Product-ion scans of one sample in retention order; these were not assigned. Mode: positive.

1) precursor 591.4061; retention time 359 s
below 10% at m/z 89.0581 93.0635 123.0424 129.1031 131.0840 133.0826 159.1190 162.1401 166.0855 173.1340 177.1125 178.9997 183.1307 201.1621 217.0511 236.1093 254.1791 268.1647 269.2045 293.2115 303.0668 321.2368 327.1875 385.2419 393.2507 409.3497 410.3557 420.2514 430.3053 471.3649 571.4540 588.3608 588.4074 589.3730 589.4218.
above 10% of base peak at m/z 591.4075.

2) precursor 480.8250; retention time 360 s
above 10% of base peak at m/z 85.0999 89.0576 109.0638 133.0843 135.0912 141.1648 149.0949 153.0901 166.0895 177.1135 178.1154 210.1155 232.1220 283.1789 329.1776 339.2874 370.7312 373.2110 373.7219 374.2175 375.2196 397.1645 402.2367 402.7339 417.3698 432.1542 437.1621 455.1753 456.1673 461.3276 461.3550 472.3177 473.1822 478.3189 478.3738 479.2931.

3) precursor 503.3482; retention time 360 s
above 10% of base peak at m/z 85.0997 89.0564 99.1199 115.0748 119.0831 133.0840 141.1643 151.1101 166.0865 197.1309 199.1242 223.1297 240.9863 254.1418 379.1744 384.2448 395.2262 395.7321 397.1672 398.1739 403.2599 415.1777 416.1843 420.1951 421.1922 424.2457 433.1935 434.2010 435.1998 438.2011 456.1928 457.2113 494.3278 500.3644 501.3188 501.3770.

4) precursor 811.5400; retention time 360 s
below 10% at m/z 89.0579 133.0835 177.1095 184.0716 790.5626 807.5887 808.5911 809.4374 809.5185 809.6022.
above 10% of base peak at m/z 811.5402.

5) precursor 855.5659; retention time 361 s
below 10% at m/z 89.0595 95.0830 131.0696 133.0859 141.1585 146.0933 177.1150 199.2056 214.0711 233.0699 244.1356 266.0988 275.1470 275.1720 313.2445 379.2939 391.2052 425.2438 435.2809 491.4225 509.3201 512.3805 517.2176 521.2303 571.3557 677.8148 712.0925 835.4584 851.6095 852.4949 852.6159 852.7020 853.4462.
above 10% of base peak at m/z 853.5899 855.5672.

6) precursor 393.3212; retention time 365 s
below 10% at m/z 83.0845 93.0736 99.0407 132.0660 135.0892 142.1708 151.0922 155.1473 157.1053 160.9970 175.0605 178.1122 186.0109 195.0736 199.2073 200.2022 216.1471 227.1981 254.1692 255.2078 260.1538 335.1655 351.1610 353.1763 355.2127 359.2505.
above 10% of base peak at m/z 85.0995 89.0580 99.1150 133.0822 141.1635 177.1107 195.1228 235.1514 253.1638 393.3236.

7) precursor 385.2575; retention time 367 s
below 10% at m/z 81.0680 99.0408 109.0735 121.1028 123.1180 129.0669 130.0478 138.1360 143.1612 165.1108 170.9972 182.9316 187.0281 189.1194 203.0988 204.9614 209.0845 213.1648 222.1521 225.0439 235.1030 254.1556 261.0412 262.0801 286.1691 312.1873 327.1398 343.2068 351.1537 351.2901 356.1499 367.2945 383.2123 383.2844.
above 10% of base peak at m/z 107.0690 385.2568.

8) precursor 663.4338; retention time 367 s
below 10% at m/z 95.0484 102.0651 133.0915 159.1065 175.1124 176.1122 199.1478 247.2012 250.1599 251.0918 257.1739 333.2255 367.2741 401.2296 410.3844 411.3531 415.1889 441.3112 459.2922 476.3511 477.1610 491.3284 497.3151 497.8123 567.2798 579.2638 593.0316 644.4609 647.4252 660.4554.
above 10% of base peak at m/z 187.1089 223.1354 661.3587 661.3959 661.4551 663.4269.

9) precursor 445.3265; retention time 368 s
below 10% at m/z 83.0830 99.0778 108.0852 118.0941 137.1031 146.1136 233.1744 234.1751 291.2158 347.3164 369.3007 425.3409 427.3161 442.7525.
above 10% of base peak at m/z 117.0896 175.1329 443.2981.

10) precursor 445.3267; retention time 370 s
below 10% at m/z 95.0829 146.1106 147.1133 159.1157 159.1466 161.1325 180.0977 195.1505 203.1535 204.1520 211.0411 233.1710 251.1772 291.2162 309.2448 347.3144 377.1943 407.2834 407.3132 407.3610 409.2937 426.3110.
above 10% of base peak at m/z 87.0420 99.0729 108.0854 117.0896 137.1054 157.1196 166.1280 175.1336 367.2732 369.2832 425.3364 427.3174 443.2999 443.3718.

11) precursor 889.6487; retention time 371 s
below 10% at m/z 104.1031 157.1239 231.1625 292.2267 350.2579 361.2064 366.2338 367.2682 375.2206 461.3030 465.3423 485.2954 515.2651 530.0208 545.3058 575.3761 581.4266 597.3384 683.3810 885.5862 886.5732 886.6071 887.5112 887.5585.
above 10% of base peak at m/z 99.0812 115.0752 117.0886 118.0920 175.1330 233.1743 234.1776 291.2195 349.2553 407.2972 886.5146 889.6517.

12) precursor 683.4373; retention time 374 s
below 10% at m/z 154.0877 173.0961 174.1232 175.1370 179.0665 183.0962 184.0712 191.1065 194.1225 254.0223 275.1971 300.2899 317.1795 331.1807 351.1617 387.2391 387.2863 389.2199 409.3521 419.2411 449.3050 500.3971 501.4034 502.4117 518.4067 519.4080 647.3966 649.4256 663.4643 671.3553 680.3729 680.4113 680.4453 680.4887 681.4267.
above 10% of base peak at m/z 683.4341.

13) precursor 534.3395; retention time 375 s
below 10% at m/z 85.0990 89.0579 99.1149 117.0900 123.1146 133.0855 141.1639 155.0947 168.1088 177.1120 188.1023 199.2059 221.1374 232.1333 254.1490 276.1572 295.2279 321.1104 351.2134 393.3322 395.2260 401.2356 415.2847 424.2452 424.7527 429.7466 435.3597 452.4006 457.2940 458.3539 509.3174 532.3628.
above 10% of base peak at m/z 457.3490 531.3427 531.8538 534.3378.

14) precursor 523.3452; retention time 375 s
below 10% at m/z 111.1158 117.0880 140.1525 151.1103 156.0967 168.0576 179.0003 190.1157 191.1055 210.1127 232.1271 401.2783 507.3371.
above 10% of base peak at m/z 85.0998 89.0584 99.0769 99.1157 133.0855 141.1611 155.1027 177.1125 184.0718 199.1267 205.0204 219.1202 221.1477 254.1430 263.2401 401.2346 402.2470 445.2657 446.2633 520.3173 521.3040 521.3581 523.3477.

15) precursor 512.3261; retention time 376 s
below 10% at m/z 80.0523 83.0821 85.1000 89.0574 99.1157 117.0897 124.0807 141.1642 142.1658 155.0990 177.1113 188.1003 210.1208 221.1345 239.1510 249.1295 272.1948 359.2582 373.2119 411.9013 431.7570 435.3661 475.3304 495.3980 509.2501 509.8395 510.2467 510.3431.
above 10% of base peak at m/z 133.0845 509.3191 512.3248.

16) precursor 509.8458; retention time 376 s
below 10% at m/z 85.1000 99.1161 117.0937 133.0849 141.1677 177.1116 509.8523.
above 10% of base peak at m/z 507.3266 508.3318.

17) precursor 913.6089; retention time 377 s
below 10% at m/z 85.1028 90.0588 125.0965 133.0841 141.1605 199.0919 276.2100 401.2434 471.2409 509.2566 525.2202 544.4017 553.3351 559.2852 559.3209 561.3312 586.3231 868.4680 908.6503 909.5109 910.6241 911.1076 911.5142 911.6260 911.9548.
above 10% of base peak at m/z 909.6175 913.6104.

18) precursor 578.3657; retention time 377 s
below 10% at m/z 85.0988 87.0409 144.0775 147.0372 166.0839 177.1144 188.1036 210.1188 232.1244 243.1466 250.1868 254.1434 272.1954 276.1555 283.1734 294.2093 298.6744 331.1736 333.1896 397.3432 413.2410 483.2785 501.3815 502.3795 545.8675 567.3713 567.8803 568.3715 575.2865 575.3491 575.3925 575.8813.
above 10% of base peak at m/z 89.0579 133.0854 576.3854 578.3646.

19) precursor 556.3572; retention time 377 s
below 10% at m/z 85.0983 89.0585 90.0620 133.0847 166.0939 169.1959 177.1129 188.1028 199.1234 210.1181 221.1423 232.1277 243.1537 251.0765 254.1400 257.2459 265.1681 289.1669 298.1669 333.1862 360.7486 377.2082 479.3891 539.4114 545.3581 545.8624 546.3617 553.2750 553.8454 553.8697 554.3680.
above 10% of base peak at m/z 553.3446 556.3506.

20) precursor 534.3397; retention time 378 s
below 10% at m/z 85.0977 87.0423 102.0676 124.0809 144.0790 146.0980 155.1001 166.0894 177.1125 188.1030 199.1284 210.1165 221.1376 232.1322 254.1441 257.2456 272.1946 276.1594 289.1632 316.2249 333.1874 377.2141 439.2476 439.7464 457.3515 501.3338 509.8135 523.3456 523.8479 524.3475 531.3264 531.8337 532.3528.
above 10% of base peak at m/z 89.0573 133.0847 534.3378.

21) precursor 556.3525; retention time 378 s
below 10% at m/z 85.1021 87.0434 89.0578 133.0847 135.1214 144.0770 166.0932 177.1121 210.1146 232.1282 257.2463 294.2081 316.7256 334.1849 338.7411 341.2138 354.2183 360.2532 377.2102 461.2656 473.3109 479.3869 481.2684 539.4052 545.3600 545.8608 553.2676 553.8589 554.2720 554.3526.
above 10% of base peak at m/z 553.3452 556.3511.

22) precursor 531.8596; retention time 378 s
above 10% of base peak at m/z 83.0843 85.0998 89.0570 117.0902 133.0852 155.1017 161.1247 166.0892 169.1925 175.0963 177.1132 188.1052 210.1167 213.2204 221.1438 232.1294 254.1442 257.2427 265.1674 276.1446 289.1665 294.2076 316.2175 333.1887 338.2319 439.2529 439.7554 506.2770 521.3704 523.3461 523.8521 525.2820 529.3546 531.8546.

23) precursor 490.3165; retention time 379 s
below 10% at m/z 80.0525 85.1000 87.0417 99.1139 102.0652 124.0786 134.0898 144.0770 146.0934 155.0993 166.0901 169.1944 188.1051 199.1291 210.1160 221.1400 232.1295 254.1430 265.1634 276.1587 316.2213 316.7272 333.1859 377.2144 395.2275 395.7288 413.3260 479.3266 479.8245 488.3078.
above 10% of base peak at m/z 89.0578 133.0848 177.1119 487.3019 487.8085 490.3109.

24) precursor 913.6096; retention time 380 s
below 10% at m/z 89.0591 909.6422 910.6310 911.6271.
above 10% of base peak at m/z 913.6100.

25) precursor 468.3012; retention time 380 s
below 10% at m/z 80.0515 85.0995 87.0420 99.1130 102.0680 113.1315 124.0787 134.0866 141.1658 144.0752 146.0935 155.0981 166.0920 169.1977 177.1117 188.1037 199.1239 210.1153 221.1404 232.1294 254.1458 333.1897 373.2112 373.7163 391.3394 451.3575 457.3068 457.8117 466.2929.
above 10% of base peak at m/z 89.0580 133.0851 465.2891 465.7917 468.2983.

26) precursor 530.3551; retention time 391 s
above 10% of base peak at m/z 85.1004 87.0423 89.0572 104.0452 116.0592 117.0888 124.0826 125.1307 133.0873 134.0827 141.1662 142.0916 144.0771 159.1211 173.1352 175.1358 177.1097 185.1385 187.1447 196.9927 215.1768 253.1969 277.1639 289.1416 320.1469 359.2032 374.3368 451.3239 469.3349 470.3481 473.3465 474.3411 490.2843 527.3383 527.4180 528.2938.

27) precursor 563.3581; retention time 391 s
below 10% at m/z 80.0523 85.0988 99.0791 113.1338 117.0891 127.1139 131.0701 133.0866 133.1077 141.1646 177.1054 199.1496 205.0137 227.1301 232.1149 233.1521 239.2456 247.1237 249.1503 257.2476 291.2267 325.2042 375.2511 379.7872 417.2714 433.7280 459.3572 469.3320 518.7682 545.3771 555.5079 560.3566 560.8779 560.9116.
above 10% of base peak at m/z 561.3935 563.3569.

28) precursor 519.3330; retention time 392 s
below 10% at m/z 85.0994 89.0587 99.1129 101.0962 104.1043 117.0893 131.0668 133.0853 141.1637 144.0780 155.0970 175.1344 177.1116 184.0715 188.1035 199.1281 199.2077 210.1141 221.1450 298.1805 301.2105 359.1908 374.3267 409.2429 417.2449 516.3160 516.3677 516.8345 517.4329 517.7957.
above 10% of base peak at m/z 517.3698 519.3326.

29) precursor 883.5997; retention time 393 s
below 10% at m/z 89.0580 507.3148 879.5054 879.6140 880.6014 880.6589 881.5549 881.6156.
above 10% of base peak at m/z 883.5984.

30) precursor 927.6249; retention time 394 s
below 10% at m/z 85.1053 133.0843 175.1217 347.1653 352.2544 383.1814 387.1810 439.3218 449.2840 455.3187 467.3871 468.2865 473.7763 481.3502 485.3221 497.3308 507.3153 532.2689 556.3286 631.4188 632.4191 633.4329 653.4433 683.9529 841.4891 923.0510 923.5568 923.6235 923.6701 923.7900 924.0240 924.5333 924.6674 925.0419 925.6385.
above 10% of base peak at m/z 927.6257.

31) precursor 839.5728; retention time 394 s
below 10% at m/z 184.0730 835.6053 836.5291 836.6223 837.5396 837.5894.
above 10% of base peak at m/z 839.5716.

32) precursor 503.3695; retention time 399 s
below 10% at m/z 79.0603 89.0676 95.0845 99.0792 101.0943 109.0899 118.0929 146.1112 155.1036 173.1165 176.1366 207.0881 215.1611 234.1785 367.2699 443.3313 465.3608 483.3531 485.3277 498.3620 500.3045 500.3624.
above 10% of base peak at m/z 87.0413 108.0846 115.0737 117.0897 137.1057 157.1214 166.1293 175.1335 204.1534 233.1751 291.2215 309.2295 501.3406 501.3869.

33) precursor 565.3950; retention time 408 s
above 10% of base peak at m/z 81.0288 101.0943 103.0746 107.0849 116.9685 117.0899 118.0962 134.1150 157.1091 175.1327 186.1256 208.1334 215.1411 219.1559 233.1746 237.1551 244.1673 277.2052 291.2082 295.1960 313.1991 327.7225 331.2074 389.2509 433.2803 447.2950 491.3157 505.3444 521.3350 542.8115 545.2604 562.3729 562.8801 563.3696.

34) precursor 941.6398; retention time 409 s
below 10% at m/z 86.1074 95.0796 117.0917 135.1103 141.1627 142.1650 201.1639 209.1946 217.0979 233.1566 293.2083 338.1007 363.3027 392.2532 479.3300 481.3402 482.2360 485.3817 495.3331 497.3144 502.2912 529.3450 535.3016 665.3639 669.9492 936.6671 937.6136 937.6898 938.5925 938.8743 939.4700 939.5499 939.5801 939.6262 939.6829.
above 10% of base peak at m/z 941.6413.

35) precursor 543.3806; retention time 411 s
below 10% at m/z 89.0562 125.0967 145.0727 255.1510 273.2062 331.2120 337.2768 503.3220 505.2926 525.3706.
above 10% of base peak at m/z 81.0290 99.0775 101.0943 115.0744 117.0898 157.1025 175.1331 186.1235 204.1524 206.1401 215.1457 233.1752 234.1748 244.1666 273.1714 291.2114 389.2495 390.2579 447.2985 448.2957 505.3348 506.3339 541.3793.

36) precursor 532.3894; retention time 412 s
below 10% at m/z 79.0514 81.0667 118.0925 133.0875 137.8379 159.1206 176.1358 190.1295 217.1680 234.1781 262.1926 273.2159 292.2143 309.2234 345.1484 347.2425 367.2722 408.3091 483.3513 530.2956 530.3502.
above 10% of base peak at m/z 87.0419 99.0791 108.0841 117.0894 137.1057 146.1098 157.1221 166.1290 175.1329 195.1476 204.1581 233.1760 251.1874 291.2180 529.3558.

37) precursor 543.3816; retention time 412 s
below 10% at m/z 89.0576 177.1185 216.1478 227.1345 302.7119 395.3707 487.3210 503.3153.
above 10% of base peak at m/z 81.0293 99.0778 115.0770 117.0898 118.0944 157.1033 166.1281 175.1314 176.1354 186.1241 204.1525 215.1452 233.1750 244.1648 255.1549 273.1916 291.2164 302.2050 313.1996 331.2046 349.2621 389.2502 447.2973 505.3345 506.3349 537.3620 540.4509 541.3818.

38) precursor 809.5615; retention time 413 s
below 10% at m/z 184.0736 805.6113 806.5143 806.6238 807.4562 807.5166 807.5912.
above 10% of base peak at m/z 809.5615.

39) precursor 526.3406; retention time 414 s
below 10% at m/z 85.0983 89.0587 117.0893 133.0849 141.1597 144.0782 166.0918 177.1142 184.0714 188.1050 210.1155 221.1704 232.1294 235.1682 276.1530 285.2832 289.1613 308.7296 330.2424 333.1922 417.2408 417.7378 510.3218 515.3492 515.8416 523.3346 523.8341 524.3668 524.8350.
above 10% of base peak at m/z 526.3405.

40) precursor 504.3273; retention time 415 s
below 10% at m/z 85.0969 87.0434 89.0582 113.1307 117.0892 133.0836 155.0990 166.0888 177.1133 188.1033 197.2227 210.1179 221.1395 232.1273 254.1432 264.2004 298.1697 331.2418 377.1981 395.2227 395.7231 395.7510 465.3052 493.3365 493.8364 501.3317 501.3662 501.4215 501.8242 502.3193 502.3546.
above 10% of base peak at m/z 504.3272.
